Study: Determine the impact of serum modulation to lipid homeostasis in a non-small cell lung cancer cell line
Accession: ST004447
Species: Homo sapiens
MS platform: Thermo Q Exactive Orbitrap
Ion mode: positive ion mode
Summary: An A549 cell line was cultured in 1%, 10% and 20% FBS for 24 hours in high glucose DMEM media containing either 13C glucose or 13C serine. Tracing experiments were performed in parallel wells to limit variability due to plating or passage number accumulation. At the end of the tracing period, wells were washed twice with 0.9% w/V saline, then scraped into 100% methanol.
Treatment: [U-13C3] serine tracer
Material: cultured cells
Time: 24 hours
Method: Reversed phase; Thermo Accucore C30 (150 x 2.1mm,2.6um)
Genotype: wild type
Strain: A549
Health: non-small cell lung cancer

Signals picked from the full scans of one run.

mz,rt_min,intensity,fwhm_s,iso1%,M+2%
758.568,17.79,2.7e8,19,-,-
610.183,17.79,4.7e7,11,60,37
760.573,17.79,3.4e7,19,-,-
716.522,17.79,8.7e6,7,44,30
355.069,17.79,1.0e6,18,-,-
575.502,17.79,8.6e5,7,41,-
577.125,17.79,7.5e5,10,41,31
714.541,17.79,6.3e5,9,-,-
705.589,17.80,5.4e7,8,51,87
740.521,17.80,9.0e6,6,50,64
599.502,17.80,7.7e5,6,47,-
710.509,17.80,6.8e5,6,54,17
727.572,17.81,2.8e6,9,49,76
904.589,17.83,5.5e6,6,55,16
627.533,17.83,1.3e6,7,45,12
794.589,17.83,8.2e5,26,46,-
887.562,17.83,6.6e5,6,61,-
766.556,17.85,2.5e6,6,42,-
577.518,17.85,1.6e6,6,40,8
625.518,17.85,1.0e6,7,40,-
784.584,17.86,7.0e7,22,49,-
766.537,17.86,1.7e7,7,51,-
788.518,17.86,1.3e6,7,46,43
724.528,17.88,9.2e5,7,46,32
908.237,17.88,8.8e5,12,72,58
790.573,17.91,3.9e6,10,-,-
809.604,17.91,1.0e6,7,45,-
668.618,17.92,1.2e6,7,52,10
820.584,17.93,6.5e5,10,54,-
791.576,17.94,1.8e6,10,24,-
704.558,17.94,8.2e5,22,-,-
856.582,17.94,9.5e5,8,58,-
834.600,17.95,2.1e7,13,53,18
765.536,17.95,1.7e6,10,-,-
717.590,17.96,3.3e6,7,43,18
816.589,17.96,1.6e6,11,52,14
719.532,17.96,9.7e5,7,-,-
720.553,17.97,3.1e7,9,43,10
742.537,17.97,5.0e6,7,-,-
815.552,17.97,1.2e6,7,41,13
743.541,18.00,2.2e6,7,65,-
1341.589,18.00,8.4e5,4,66,21
371.100,18.00,7.7e5,50,-,-
690.543,18.01,1.4e7,9,-,-
660.308,18.01,1.1e7,5,27,3
677.334,18.01,7.4e6,5,25,4
1336.634,18.01,3.9e6,5,55,18
682.289,18.01,1.2e6,5,25,-
636.496,18.01,7.9e5,11,40,-
586.270,18.01,6.4e5,169,-,-
341.108,18.01,6.4e5,44,19,14
1319.607,18.02,1.4e6,5,74,22
860.616,18.04,7.8e6,9,50,16
691.546,18.04,5.7e6,10,18,3
261.087,18.04,8.4e5,7,-,-
746.569,18.05,1.1e8,10,47,12
748.527,18.05,3.6e7,8,49,22
786.590,18.05,9.1e6,21,17,-
770.508,18.05,4.2e6,6,47,21
369.351,18.05,1.6e6,5,25,-
790.742,18.06,6.3e5,5,49,20
607.508,18.07,7.0e5,7,56,-
1146.325,18.09,3.6e6,6,111,102
818.605,18.09,2.8e6,12,51,-
750.594,18.09,9.9e5,8,-,-
698.511,18.09,7.8e5,12,-,-
772.584,18.10,5.3e7,15,50,12
751.600,18.10,2.8e7,8,44,9
716.559,18.10,2.0e7,18,45,8
774.542,18.10,6.4e6,7,50,23
738.540,18.10,8.0e5,18,44,-
794.565,18.11,1.9e6,12,52,-
663.453,18.13,1.3e8,7,46,11
766.573,18.13,2.2e7,11,46,-
792.589,18.13,1.4e7,15,-,-
607.391,18.13,6.0e6,6,37,8
551.328,18.13,1.4e6,7,36,-
791.553,18.13,7.7e5,10,-,-
721.506,18.13,7.5e5,8,56,-
788.556,18.13,7.1e5,10,50,-
680.480,18.14,1.1e8,7,47,12
1342.926,18.14,1.3e7,5,91,43
708.511,18.14,9.2e6,8,46,10
723.511,18.14,3.3e6,7,36,9
796.584,18.14,2.3e6,11,-,-
701.409,18.14,1.1e6,8,46,11
495.265,18.14,8.0e5,7,31,-
744.580,18.14,7.2e5,7,-,-
1370.956,18.14,7.4e5,5,99,42
982.615,18.14,7.0e5,8,69,28
685.434,18.15,7.1e6,6,42,10
327.077,18.15,1.7e6,6,15,-
764.573,18.15,1.7e6,11,56,-
835.621,18.15,9.9e5,5,-,-
906.606,18.15,8.5e5,6,52,16
814.571,18.15,6.3e5,11,-,-
797.587,18.16,1.1e6,25,-,-
792.554,18.16,8.5e5,10,55,-
625.519,18.17,7.8e5,5,51,-
768.546,18.18,1.3e7,6,34,6
